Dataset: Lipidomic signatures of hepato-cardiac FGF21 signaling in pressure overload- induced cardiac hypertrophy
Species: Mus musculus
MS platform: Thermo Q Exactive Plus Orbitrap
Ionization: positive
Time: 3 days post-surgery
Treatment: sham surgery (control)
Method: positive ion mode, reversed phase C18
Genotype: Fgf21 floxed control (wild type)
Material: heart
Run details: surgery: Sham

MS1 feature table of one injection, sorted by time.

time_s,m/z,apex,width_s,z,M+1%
474,851.624,8.7e4,7,-,-
474,756.528,8.4e4,15,-,-
475,854.636,2.9e5,14,1,55
475,801.079,2.5e5,14,2,77
475,757.531,1.6e5,11,-,-
475,305.302,1.4e5,32,-,-
475,226.180,1.1e5,46,-,-
475,653.550,1.0e5,11,-,-
475,175.123,9.8e4,31,-,-
475,840.619,8.5e4,10,-,-
475,334.185,7.2e4,45,-,-
477,861.646,1.1e6,10,1,49
477,633.524,7.9e5,12,1,54
477,875.662,5.7e5,11,1,60
477,630.509,2.9e5,9,1,44
477,513.842,1.9e5,6,-,-
477,812.495,1.6e5,9,1,60
477,486.503,1.6e5,70,-,-
477,389.396,1.6e5,27,-,-
477,290.159,8.9e4,57,-,-
477,272.148,7.7e4,15,-,-
477,330.227,7.3e4,23,-,-
477,485.387,7.0e4,11,-,-
479,814.556,1.0e6,19,1,45
479,838.559,5.7e5,19,-,-
479,502.315,2.0e5,13,1,26
479,844.619,1.9e5,15,-,-
479,178.159,1.7e5,69,-,-
479,390.276,1.6e5,12,-,-
479,195.122,1.5e5,8,-,-
479,840.564,1.2e5,14,-,-
479,222.112,1.1e5,66,-,-
479,812.542,8.8e4,23,-,-
479,358.258,8.3e4,30,-,-
479,817.623,7.9e4,27,-,-
479,358.367,7.7e4,29,-,-
479,694.497,7.2e4,26,-,-
480,796.525,1.8e6,12,1,45
480,224.128,1.5e6,69,1,15
480,740.604,5.2e5,12,1,57
480,736.529,2.9e5,10,1,50
480,818.565,2.4e5,11,1,59
480,184.181,1.6e5,33,-,-
480,812.498,1.5e5,5,1,65
481,274.273,2.7e5,54,-,-
481,868.654,1.7e5,17,1,49
481,152.070,1.3e5,32,-,-
481,196.133,9.6e4,39,-,-
481,418.279,8.7e4,27,-,-
481,369.428,7.5e4,30,-,-
481,831.459,7.4e4,9,-,-
482,167.154,1.2e6,40,-,-
482,171.149,5.9e5,83,-,-
482,194.117,4.6e5,23,-,-
482,396.331,1.3e5,65,-,-
482,404.264,9.5e4,21,-,-
482,376.232,9.1e4,28,-,-
482,840.622,8.7e4,7,-,-
482,406.279,8.7e4,30,-,-
482,756.636,7.3e4,6,-,-
483,1209.783,2.3e5,10,1,67
483,880.654,1.6e5,10,1,59
483,816.620,1.2e5,30,-,-
483,617.550,1.0e5,9,1,39
483,374.253,8.3e4,25,-,-
484,169.170,9.9e5,35,-,-
484,186.058,5.3e5,36,-,-
484,839.562,2.6e5,22,-,-
484,368.424,2.5e5,59,-,-
484,195.122,1.5e5,15,-,-
484,290.268,1.3e5,32,-,-
484,828.551,1.2e5,17,1,53
484,388.268,1.0e5,28,-,-
484,840.586,8.8e4,11,-,-
484,332.206,8.4e4,31,-,-
484,845.584,8.1e4,7,-,-
484,390.248,7.6e4,27,-,-
484,462.305,7.6e4,30,-,-
485,171.185,1.1e6,71,1,11
485,162.076,2.0e5,34,-,-
485,362.253,8.8e4,30,-,-
485,446.310,8.6e4,29,-,-
485,302.195,8.2e4,65,-,-
485,659.543,7.3e4,32,-,-
486,591.534,4.1e5,12,1,40
486,805.641,1.5e5,14,1,64
486,167.118,1.1e5,33,-,-
486,609.524,1.0e5,8,-,-
486,432.280,9.4e4,32,-,-
486,390.284,8.1e4,17,-,-
486,432.295,7.6e4,29,-,-
487,333.334,1.7e6,117,-,-
487,745.584,6.3e5,13,-,-
487,706.541,4.8e5,9,1,52
487,164.143,4.3e5,71,-,-
487,772.527,4.0e5,8,1,50
487,780.575,1.9e5,11,1,44
487,300.201,1.5e5,34,-,-
487,625.519,1.4e5,16,1,59
487,1492.108,1.2e5,9,1,83
